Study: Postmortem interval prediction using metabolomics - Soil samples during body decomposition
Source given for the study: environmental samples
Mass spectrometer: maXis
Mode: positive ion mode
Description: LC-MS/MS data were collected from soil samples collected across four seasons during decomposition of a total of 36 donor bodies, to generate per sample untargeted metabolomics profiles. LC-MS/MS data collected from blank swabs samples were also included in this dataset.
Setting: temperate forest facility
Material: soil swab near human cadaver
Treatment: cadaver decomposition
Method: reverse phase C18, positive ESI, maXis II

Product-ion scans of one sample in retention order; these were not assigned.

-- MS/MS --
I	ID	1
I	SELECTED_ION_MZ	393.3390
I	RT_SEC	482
95.089; 0.83
109.106; 0.86
117.073; 0.58
127.060; 0.58
133.087; 0.41
139.148; 1.00
147.120; 0.44
159.112; 0.70
169.106; 0.59
187.143; 0.48
213.161; 0.57
215.176; 0.42
217.205; 0.51
241.193; 0.43
252.187; 0.44
255.219; 0.87
269.217; 0.54
309.256; 0.67

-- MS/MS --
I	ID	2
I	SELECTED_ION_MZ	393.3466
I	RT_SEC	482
91.055; 0.67
95.082; 0.45
133.087; 0.72
145.096; 0.52
147.119; 0.85
157.096; 0.46
159.119; 0.78
171.115; 0.48
185.132; 0.57
189.171; 0.52
199.147; 0.57
227.185; 0.95
272.241; 0.45
295.243; 0.56
309.252; 1.00
315.303; 0.48
337.103; 0.45
391.293; 0.52

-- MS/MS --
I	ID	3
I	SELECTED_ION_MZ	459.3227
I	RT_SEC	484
121.058; 0.03
123.119; 0.02
158.111; 0.03
159.114; 0.03
165.097; 0.02
221.120; 0.03
243.206; 0.03
324.733; 0.02
411.236; 0.02
411.333; 0.04
411.388; 0.03
412.374; 0.03
429.253; 0.03
439.354; 0.19
440.340; 0.03
440.373; 0.03
457.372; 0.14
459.319; 1.00

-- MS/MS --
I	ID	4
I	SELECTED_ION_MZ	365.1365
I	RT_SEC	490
97.105; 0.04
157.093; 0.04
187.141; 0.03
207.824; 0.02
233.231; 0.01
241.142; 0.02
251.143; 0.03
251.204; 0.03
315.657; 0.03
363.249; 0.03
363.292; 0.05
365.139; 1.00

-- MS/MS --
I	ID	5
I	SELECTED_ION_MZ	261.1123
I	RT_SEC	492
176.155; 0.02
241.798; 0.04
261.110; 1.00

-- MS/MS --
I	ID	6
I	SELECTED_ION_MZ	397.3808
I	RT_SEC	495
105.069; 0.12
109.103; 0.14
133.099; 0.09
139.151; 0.13
145.099; 0.10
147.113; 0.13
151.116; 0.10
189.155; 0.09
191.147; 0.10
227.170; 0.15
239.185; 0.10
243.225; 0.17
247.247; 0.10
261.252; 0.09
266.161; 0.09
297.249; 0.10
395.386; 0.25
397.385; 1.00

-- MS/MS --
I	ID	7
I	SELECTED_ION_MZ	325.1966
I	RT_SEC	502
95.072; 0.09
99.082; 0.09
129.067; 0.06
129.087; 0.10
135.056; 0.06
144.089; 0.08
163.151; 0.09
195.177; 0.08
199.160; 0.09
231.133; 0.08
238.200; 0.06
267.195; 0.05
267.268; 0.10
269.204; 0.10
269.256; 0.10
323.162; 0.05
323.269; 0.08
325.198; 1.00

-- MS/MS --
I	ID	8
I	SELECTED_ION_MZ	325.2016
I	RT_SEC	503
147.808; 0.09
238.136; 0.06
255.203; 0.08
285.947; 0.03
325.199; 1.00

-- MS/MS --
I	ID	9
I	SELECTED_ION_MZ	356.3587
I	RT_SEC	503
97.102; 0.63
101.100; 0.95
111.078; 0.49
123.118; 0.56
149.121; 0.25
163.150; 0.41
210.229; 0.48
245.224; 0.87
263.221; 0.67
311.311; 0.63
338.350; 1.00
339.351; 0.77
354.244; 0.46

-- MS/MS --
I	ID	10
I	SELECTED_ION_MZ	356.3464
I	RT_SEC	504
93.051; 0.05
97.103; 0.06
111.089; 0.09
125.100; 0.04
156.130; 0.07
165.170; 0.07
179.146; 0.05
199.146; 0.04
233.207; 0.07
237.237; 0.10
254.262; 0.06
311.356; 0.04
326.951; 0.07
338.277; 0.03
356.344; 1.00

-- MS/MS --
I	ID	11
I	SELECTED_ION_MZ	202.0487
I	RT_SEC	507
201.051; 0.04
201.982; 0.10
202.022; 0.21
202.048; 1.00

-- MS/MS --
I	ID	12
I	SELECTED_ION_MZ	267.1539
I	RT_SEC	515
207.138; 0.11
249.151; 0.07
265.140; 0.11
267.157; 1.00
